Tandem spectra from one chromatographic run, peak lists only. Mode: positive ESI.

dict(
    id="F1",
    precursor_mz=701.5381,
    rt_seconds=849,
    peaks=[(116.053, 9), (123.102, 9), (136.113, 40), (140.138, 9), (150.127, 56), (151.130, 11), (167.993, 10), (172.114, 9), (184.074, 12), (217.106, 18), (265.139, 9), (273.184, 11), (377.232, 9), (382.328, 10), (456.278, 10), (466.375, 11), (467.527, 9), (494.552, 11), (510.915, 9), (521.450, 10), (553.393, 11), (563.541, 15), (569.466, 9), (575.395, 13), (631.454, 11), (632.481, 9), (698.405, 12), (698.512, 10), (698.568, 10), (698.656, 13), (699.411, 13), (699.485, 23), (699.580, 13), (699.659, 11), (699.979, 13), (701.530, 100)]
)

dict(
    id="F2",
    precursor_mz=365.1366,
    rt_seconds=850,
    peaks=[(114.098, 16), (142.939, 8), (145.098, 15), (158.963, 6), (172.114, 13), (226.951, 22), (227.948, 10), (255.182, 5), (271.089, 10), (321.144, 5), (323.187, 9), (332.952, 16), (335.685, 8), (351.196, 13), (363.187, 12), (363.282, 11), (365.133, 100)]
)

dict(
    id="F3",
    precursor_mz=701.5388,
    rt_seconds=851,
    peaks=[(136.113, 19), (139.089, 11), (150.127, 78), (151.131, 15), (165.153, 12), (173.108, 9), (179.108, 9), (184.075, 13), (203.178, 10), (204.174, 9), (206.010, 32), (207.020, 9), (217.105, 13), (247.826, 12), (288.239, 10), (311.292, 9), (340.204, 9), (343.220, 9), (367.261, 9), (423.375, 17), (467.119, 9), (476.283, 11), (506.293, 10), (512.430, 16), (523.446, 13), (563.531, 15), (567.545, 12), (634.494, 10), (645.565, 9), (683.536, 9), (697.773, 11), (698.633, 10), (699.486, 20), (699.634, 17), (699.974, 25), (701.536, 100)]
)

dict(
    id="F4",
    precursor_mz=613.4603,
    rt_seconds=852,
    peaks=[(105.067, 5), (135.007, 5), (150.128, 24), (151.133, 5), (152.131, 5), (227.171, 5), (237.024, 6), (244.108, 5), (269.225, 5), (301.293, 5), (303.199, 6), (310.307, 5), (312.324, 17), (327.139, 5), (328.333, 6), (329.208, 5), (330.325, 5), (341.173, 5), (348.249, 5), (349.290, 5), (515.442, 5), (528.633, 5), (566.542, 6), (567.559, 8), (570.445, 5), (571.490, 6), (572.488, 7), (573.498, 6), (584.439, 5), (590.734, 6), (602.459, 8), (610.435, 12), (610.578, 8), (610.626, 8), (611.446, 59), (613.458, 100)]
)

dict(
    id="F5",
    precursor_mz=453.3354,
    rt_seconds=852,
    peaks=[(135.005, 10), (148.040, 14), (150.127, 14), (170.154, 10), (173.132, 8), (175.149, 8), (176.143, 8), (187.037, 86), (189.044, 12), (198.221, 11), (205.111, 10), (216.920, 8), (223.148, 10), (230.108, 11), (259.255, 9), (261.127, 11), (300.319, 9), (339.261, 11), (369.021, 11), (386.293, 9), (405.384, 12), (412.140, 7), (413.272, 9), (414.369, 8), (419.110, 11), (423.358, 8), (433.429, 7), (437.383, 11), (448.246, 7), (450.384, 10), (450.444, 10), (451.228, 15), (451.288, 10), (451.354, 11), (451.404, 15), (453.332, 100)]
)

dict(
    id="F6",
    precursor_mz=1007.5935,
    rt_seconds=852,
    peaks=[(193.093, 10), (217.112, 8), (218.102, 11), (225.169, 8), (226.949, 14), (229.098, 8), (261.127, 7), (262.134, 7), (359.197, 8), (389.189, 10), (413.227, 8), (475.419, 8), (495.275, 8), (521.319, 7), (575.348, 8), (604.385, 9), (659.348, 15), (660.333, 8), (661.366, 7), (683.386, 7), (685.354, 8), (762.542, 7), (765.562, 12), (800.534, 9), (837.023, 8), (873.555, 9), (881.461, 11), (939.599, 100), (940.603, 86), (941.612, 32), (942.429, 7), (942.618, 14), (961.588, 9), (961.655, 8), (1003.747, 8), (1007.595, 15)]
)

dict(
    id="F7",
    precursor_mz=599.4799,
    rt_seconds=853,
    peaks=[(109.103, 5), (136.108, 6), (150.125, 20), (189.143, 6), (221.111, 6), (248.017, 6), (257.224, 6), (282.221, 5), (294.150, 5), (296.202, 6), (299.158, 6), (303.241, 6), (312.192, 5), (312.326, 6), (317.215, 6), (326.218, 6), (331.186, 7), (375.233, 6), (385.241, 6), (411.364, 6), (447.277, 6), (479.441, 6), (520.551, 6), (555.452, 9), (557.474, 16), (559.313, 6), (560.381, 9), (596.334, 6), (596.439, 8), (596.514, 7), (596.604, 13), (597.462, 64), (597.524, 26), (597.621, 10), (597.664, 5), (599.477, 100)]
)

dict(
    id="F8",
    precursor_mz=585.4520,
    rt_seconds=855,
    peaks=[(135.104, 7), (143.079, 5), (150.126, 15), (151.130, 4), (227.150, 5), (235.996, 4), (247.206, 4), (253.187, 4), (265.970, 4), (266.174, 5), (282.277, 4), (310.314, 7), (314.178, 4), (420.411, 4), (442.262, 4), (451.327, 5), (500.386, 8), (516.518, 5), (529.389, 13), (531.387, 5), (539.422, 4), (543.343, 4), (543.453, 12), (545.253, 4), (545.481, 8), (558.568, 4), (566.479, 4), (568.439, 7), (569.515, 5), (582.497, 4), (582.585, 10), (583.412, 20), (583.441, 10), (583.481, 20), (583.610, 13), (585.448, 100)]
)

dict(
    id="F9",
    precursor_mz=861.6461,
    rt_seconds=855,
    peaks=[(146.983, 6), (150.129, 21), (217.103, 5), (225.225, 7), (236.161, 6), (244.086, 7), (254.979, 5), (289.252, 5), (308.219, 6), (381.186, 6), (401.949, 5), (409.373, 6), (416.255, 6), (473.109, 6), (473.238, 6), (495.573, 8), (558.371, 7), (572.239, 5), (575.500, 6), (582.506, 5), (588.516, 6), (625.348, 6), (678.543, 6), (731.183, 5), (792.468, 5), (797.546, 5), (799.543, 5), (799.639, 5), (823.416, 5), (841.942, 6), (852.589, 6), (858.579, 6), (858.651, 8), (859.110, 5), (859.662, 24), (861.640, 100)]
)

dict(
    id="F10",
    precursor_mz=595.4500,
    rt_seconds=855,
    peaks=[(136.108, 20), (146.102, 26), (150.127, 34), (151.148, 30), (167.993, 23), (173.137, 18), (212.203, 20), (281.146, 20), (307.239, 18), (310.046, 19), (311.305, 34), (313.286, 18), (328.050, 18), (341.225, 22), (431.443, 21), (458.309, 19), (525.389, 19), (547.495, 40), (548.608, 20), (552.419, 33), (553.394, 45), (553.436, 62), (554.398, 33), (555.414, 81), (555.455, 30), (556.421, 23), (576.527, 18), (592.369, 18), (592.431, 32), (592.491, 28), (592.588, 25), (592.599, 69), (593.430, 23), (593.464, 88), (593.589, 40), (595.446, 100)]
)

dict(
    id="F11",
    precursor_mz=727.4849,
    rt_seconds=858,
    peaks=[(98.957, 7), (109.097, 6), (135.104, 7), (136.111, 7), (137.066, 6), (150.128, 100), (151.130, 14), (163.044, 6), (173.071, 6), (203.105, 6), (217.201, 6), (227.141, 6), (255.205, 8), (308.325, 6), (326.009, 6), (341.302, 7), (367.253, 6), (370.127, 10), (423.166, 6), (581.445, 6), (589.511, 6), (589.568, 13), (591.470, 6), (595.601, 6), (604.458, 7), (607.569, 7), (684.989, 6), (723.498, 8), (724.522, 17), (724.567, 19), (724.661, 14), (725.047, 6), (725.378, 8), (725.530, 17), (725.576, 11), (727.487, 77)]
)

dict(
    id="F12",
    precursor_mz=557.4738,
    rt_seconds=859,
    peaks=[(147.118, 8), (149.131, 6), (150.127, 15), (157.095, 6), (164.139, 7), (191.171, 6), (208.115, 6), (215.182, 7), (254.274, 6), (273.237, 6), (293.188, 6), (302.216, 7), (305.181, 7), (309.325, 6), (311.229, 6), (372.232, 8), (377.190, 7), (420.894, 7), (460.335, 6), (487.365, 6), (489.406, 6), (497.252, 6), (510.326, 7), (515.427, 17), (516.441, 6), (518.449, 11), (519.446, 7), (520.311, 7), (537.307, 6), (541.478, 6), (552.863, 8), (553.467, 7), (554.413, 11), (554.450, 16), (554.564, 9), (555.458, 100)]
)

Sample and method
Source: Streptococcus pneumoniae
Mass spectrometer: maXis
Material: biofilm extract
Data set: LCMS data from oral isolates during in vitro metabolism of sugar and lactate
